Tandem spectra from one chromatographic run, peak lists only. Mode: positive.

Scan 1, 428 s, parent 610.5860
{610.589, 100}
{575.496, 47}
{59.063, 17}
{593.497, 6}
{338.278, 6}
{312.262, 4}
{311.261, 4}
{534.522, 3}
{313.265, 3}
{339.281, 3}
{264.273, 3}
{369.360, 2}
{337.272, 2}

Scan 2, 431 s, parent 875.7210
{788.615, 100}
{184.073, 14}

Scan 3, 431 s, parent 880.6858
{822.636, 100}
{880.691, 22}
{184.073, 14}
{821.562, 9}

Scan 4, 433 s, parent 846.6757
{788.616, 100}
{184.073, 19}

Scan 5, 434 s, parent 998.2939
{998.282, 100}
{355.071, 20}
{371.100, 20}
{429.089, 15}
{445.121, 13}
{963.249, 11}
{503.111, 8}
{341.016, 7}
{281.051, 6}
{519.141, 3}
{266.999, 2}
{223.064, 1}
{415.037, 1}
{221.081, 1}
{297.081, 1}
{995.104, 1}
{741.192, 1}
{295.105, 1}
{725.166, 1}
{577.115, 1}

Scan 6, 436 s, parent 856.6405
{856.641, 100}
{798.635, 22}
{184.072, 13}
{814.620, 4}
{219.173, 2}
{220.178, 2}
{773.533, 2}
{797.492, 1}
{797.576, 1}
{796.620, 1}
{765.695, 1}
{793.530, 1}
{814.681, 1}
{796.443, 1}
{761.501, 1}

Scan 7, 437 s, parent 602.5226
{602.518, 100}
{88.114, 53}
{525.214, 15}
{88.074, 4}

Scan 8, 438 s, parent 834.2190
{834.215, 100}
{371.101, 34}
{355.069, 29}
{774.578, 17}
{650.583, 16}
{445.119, 14}
{429.089, 11}
{341.019, 9}
{281.051, 8}
{775.573, 7}
{267.000, 4}
{223.063, 4}
{184.072, 3}
{651.590, 3}
{807.646, 2}
{297.083, 2}
{605.546, 2}
{447.094, 1}
{503.118, 1}
{207.025, 1}

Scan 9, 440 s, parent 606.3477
{279.116, 100}
{280.119, 90}
{336.181, 80}
{335.178, 60}
{272.210, 38}
{223.052, 36}
{271.206, 30}
{550.256, 29}
{224.056, 19}
{494.195, 19}
{215.143, 15}
{297.126, 14}
{216.147, 13}
{343.088, 12}
{298.129, 12}
{241.064, 10}
{344.091, 10}
{243.176, 7}
{244.179, 7}
{438.131, 7}
{159.080, 7}
{361.100, 6}
{362.100, 6}
{213.164, 6}
{214.167, 6}
{493.192, 6}
{205.041, 5}
{604.381, 5}

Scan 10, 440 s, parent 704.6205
{184.074, 100}
{88.113, 32}
{704.620, 26}
{563.539, 23}

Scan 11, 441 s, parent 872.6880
{814.630, 100}
{184.073, 17}
{439.271, 5}

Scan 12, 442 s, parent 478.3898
{88.114, 100}
{478.389, 14}
{281.059, 5}

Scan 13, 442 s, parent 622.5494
{587.497, 100}
{337.275, 54}
{325.273, 53}
{605.520, 22}
{339.289, 6}
{323.263, 6}
{510.171, 5}
{323.248, 4}

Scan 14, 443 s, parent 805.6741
{805.674, 100}
{184.072, 24}
{746.600, 3}
{776.088, 2}
{747.604, 2}
{664.560, 1}
{622.487, 1}
{795.639, 1}
{749.544, 1}
{444.324, 1}

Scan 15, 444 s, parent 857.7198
{799.667, 100}
{184.073, 17}
{857.713, 14}
{797.624, 6}

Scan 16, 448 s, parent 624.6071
{624.603, 100}
{589.511, 98}
{327.251, 56}
{435.345, 28}
{491.419, 25}
{407.315, 18}
{379.277, 16}
{607.511, 14}
{547.488, 13}
{491.400, 12}
{59.063, 11}
{409.325, 9}
{607.541, 8}
{336.261, 8}
{548.546, 8}
{463.365, 7}
{437.358, 7}
{339.282, 7}
{263.243, 6}
{589.535, 5}

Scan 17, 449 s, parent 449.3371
{449.336, 100}
{59.063, 93}
{419.318, 65}
{410.320, 23}
{419.295, 20}
{410.299, 15}
{222.024, 7}
{410.804, 5}
{136.931, 3}

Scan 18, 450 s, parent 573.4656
{538.488, 100}
{59.064, 35}
{300.268, 5}

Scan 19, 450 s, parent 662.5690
{662.565, 100}
{627.518, 52}
{645.574, 12}
{340.301, 12}
{337.276, 10}
{645.526, 8}
{645.551, 6}
{341.294, 4}
{338.282, 4}

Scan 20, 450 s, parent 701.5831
{701.579, 100}
{59.063, 14}
{616.480, 7}
{184.076, 6}
{601.512, 5}
{59.071, 3}
{430.377, 3}
{429.377, 2}
{135.111, 1}

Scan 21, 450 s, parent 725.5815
{725.575, 100}
{665.463, 33}
{708.481, 21}
{59.063, 16}
{596.356, 15}
{652.412, 10}
{335.129, 7}
{553.339, 7}
{496.256, 4}
{664.457, 4}
{609.398, 4}
{708.443, 3}
{666.487, 3}
{652.446, 3}
{584.508, 2}
{413.259, 1}

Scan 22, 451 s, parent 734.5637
{593.557, 100}
{734.561, 89}
{609.271, 33}
{616.189, 29}
{356.981, 25}
{369.361, 10}
{349.201, 6}
{327.076, 6}
{609.288, 5}
{184.077, 4}

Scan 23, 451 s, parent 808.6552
{790.655, 100}
{628.601, 52}
{262.252, 12}
{625.514, 11}
{749.507, 11}
{610.589, 11}
{264.267, 10}
{184.073, 9}
{646.618, 7}
{750.628, 4}
{639.567, 3}
{752.555, 3}

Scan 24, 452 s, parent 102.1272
{102.131, 100}
{60.048, 69}
{60.085, 14}
{58.069, 10}
{74.099, 7}

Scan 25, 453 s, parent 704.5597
{704.554, 100}
{313.275, 43}
{392.294, 34}
{495.265, 6}
{607.385, 6}
{519.382, 5}
{563.527, 4}
{466.343, 4}
{563.566, 3}
{285.238, 3}
{436.269, 3}
{184.069, 3}

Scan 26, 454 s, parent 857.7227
{799.660, 100}
{184.074, 22}
{857.724, 9}
{813.692, 6}
{194.119, 5}

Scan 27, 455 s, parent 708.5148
{708.517, 100}
{663.451, 91}
{607.397, 46}
{495.256, 16}
{551.335, 13}
{439.209, 11}
{495.278, 9}
{607.370, 7}

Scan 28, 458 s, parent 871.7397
{813.684, 100}
{184.074, 18}
{871.735, 11}

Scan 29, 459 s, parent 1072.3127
{1072.303, 100}
{355.070, 17}
{371.101, 15}
{429.087, 11}
{445.121, 11}
{1037.262, 9}
{341.018, 5}
{281.051, 4}
{503.108, 4}
{519.131, 2}
{266.999, 2}
{1021.241, 2}
{221.085, 1}
{297.083, 1}
{223.062, 1}
{815.209, 1}
{577.122, 1}
{415.033, 1}
{799.164, 1}

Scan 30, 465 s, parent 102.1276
{102.130, 100}
{60.048, 57}
{60.084, 15}
{58.068, 8}
{74.099, 6}
{72.086, 2}

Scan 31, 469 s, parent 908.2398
{908.235, 100}
{371.101, 22}
{355.069, 21}
{445.121, 16}
{429.088, 10}
{281.052, 7}
{341.017, 6}
{223.065, 3}
{267.002, 3}
{297.085, 2}
{823.657, 2}
{299.067, 2}
{519.143, 1}
{415.044, 1}
{503.101, 1}
{250.967, 1}
{521.121, 1}
{447.094, 1}

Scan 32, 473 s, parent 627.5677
{627.559, 100}
{59.063, 25}
{438.375, 9}
{592.535, 6}
{522.456, 5}
{328.256, 5}
{494.449, 5}
{355.289, 5}
{410.332, 3}
{522.484, 1}

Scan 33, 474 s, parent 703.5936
{369.352, 100}
{184.074, 54}
{59.063, 36}
{685.563, 20}
{161.138, 17}
{335.217, 9}
{217.200, 8}
{151.112, 6}
{257.224, 6}
{429.372, 5}

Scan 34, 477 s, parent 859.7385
{801.683, 100}
{184.070, 50}
{801.723, 29}
{796.656, 11}
{841.701, 11}
{803.571, 9}
{758.587, 7}
{799.459, 6}
{842.594, 5}
{799.651, 5}
{560.396, 4}
{824.654, 4}
{220.181, 3}
{617.485, 3}

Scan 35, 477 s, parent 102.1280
{102.130, 100}
{60.048, 69}
{60.085, 16}
{58.068, 9}
{74.100, 8}

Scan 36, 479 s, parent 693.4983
{633.476, 100}
{321.210, 89}
{377.242, 39}
{603.547, 11}
{576.564, 11}
{295.193, 10}
{98.975, 5}

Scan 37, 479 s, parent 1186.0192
{617.519, 100}
{1186.026, 69}
{617.489, 43}
{591.507, 11}
{591.560, 9}
{643.526, 6}
{591.490, 6}
{591.467, 3}

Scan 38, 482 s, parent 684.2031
{684.203, 100}
{429.089, 33}
{341.018, 23}
{355.071, 14}
{221.084, 5}
{281.051, 4}
{266.999, 3}
{207.033, 3}
{400.988, 2}
{147.066, 2}
{295.103, 2}
{324.985, 1}
{489.056, 1}

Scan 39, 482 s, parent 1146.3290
{1146.328, 100}
{355.070, 19}
{371.102, 15}
{429.089, 15}
{445.121, 12}
{1111.284, 10}
{341.016, 5}
{281.051, 5}
{503.109, 4}
{1095.254, 3}
{519.131, 2}
{221.084, 2}
{266.997, 2}
{577.136, 2}
{651.136, 1}
{1111.334, 1}
{415.032, 1}
{519.155, 1}
{297.085, 1}
{369.123, 1}
{207.026, 1}

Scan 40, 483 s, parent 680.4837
{663.451, 100}
{607.392, 29}
{551.328, 25}
{59.063, 20}
{680.475, 16}
{495.282, 9}
{495.253, 6}
{439.210, 6}
{382.321, 3}

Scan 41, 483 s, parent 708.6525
{88.114, 100}
{663.459, 56}
{495.271, 22}
{607.398, 16}
{551.331, 15}
{691.493, 14}
{369.352, 12}
{551.341, 9}
{495.254, 9}
{88.078, 7}
{593.558, 3}

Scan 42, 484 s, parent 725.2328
{725.226, 100}
{643.516, 28}
{59.063, 13}
{643.551, 9}
{427.327, 5}

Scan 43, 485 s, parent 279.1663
{98.977, 100}
{149.024, 70}
{201.044, 62}
{158.998, 57}
{159.034, 36}
{219.056, 13}
{219.092, 10}
{219.021, 9}
{183.042, 7}
{171.041, 7}
{57.071, 6}
{205.096, 5}
{173.054, 3}

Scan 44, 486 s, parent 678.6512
{678.647, 100}
{379.294, 86}
{381.295, 78}
{461.359, 66}
{601.508, 48}
{580.542, 44}
{379.281, 31}
{643.540, 29}
{263.230, 19}
{601.524, 17}
{381.313, 13}
{517.436, 10}
{489.395, 10}
{95.088, 7}
{573.493, 5}
{435.350, 5}
{379.266, 4}

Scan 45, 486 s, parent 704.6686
{184.069, 100}
{369.350, 67}
{59.064, 11}
{59.073, 5}

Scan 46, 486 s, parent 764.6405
{764.642, 100}
{579.534, 77}
{491.371, 36}
{575.496, 26}
{467.377, 24}
{493.384, 4}
{155.110, 4}
{575.522, 4}
{465.357, 3}
{579.564, 2}

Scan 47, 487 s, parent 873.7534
{815.699, 100}
{184.074, 17}
{873.748, 13}

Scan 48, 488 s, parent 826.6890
{815.700, 100}
{778.613, 30}
{184.074, 26}
{654.612, 15}

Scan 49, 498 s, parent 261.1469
{98.978, 100}
{159.036, 39}
{141.003, 37}
{140.003, 33}
{99.980, 31}
{177.076, 25}
{160.044, 23}
{201.061, 9}
{160.030, 8}

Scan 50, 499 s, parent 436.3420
{436.337, 100}
{149.022, 93}
{391.282, 19}
{167.030, 18}
{391.264, 14}
{71.088, 6}

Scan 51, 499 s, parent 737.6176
{737.625, 100}
{579.544, 31}
{432.284, 28}
{370.358, 26}
{369.352, 23}
{702.575, 18}
{701.554, 18}
{59.066, 7}
{179.001, 5}
{59.073, 3}
{59.059, 3}

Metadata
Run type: pooled QC
Method: positive ion mode
Data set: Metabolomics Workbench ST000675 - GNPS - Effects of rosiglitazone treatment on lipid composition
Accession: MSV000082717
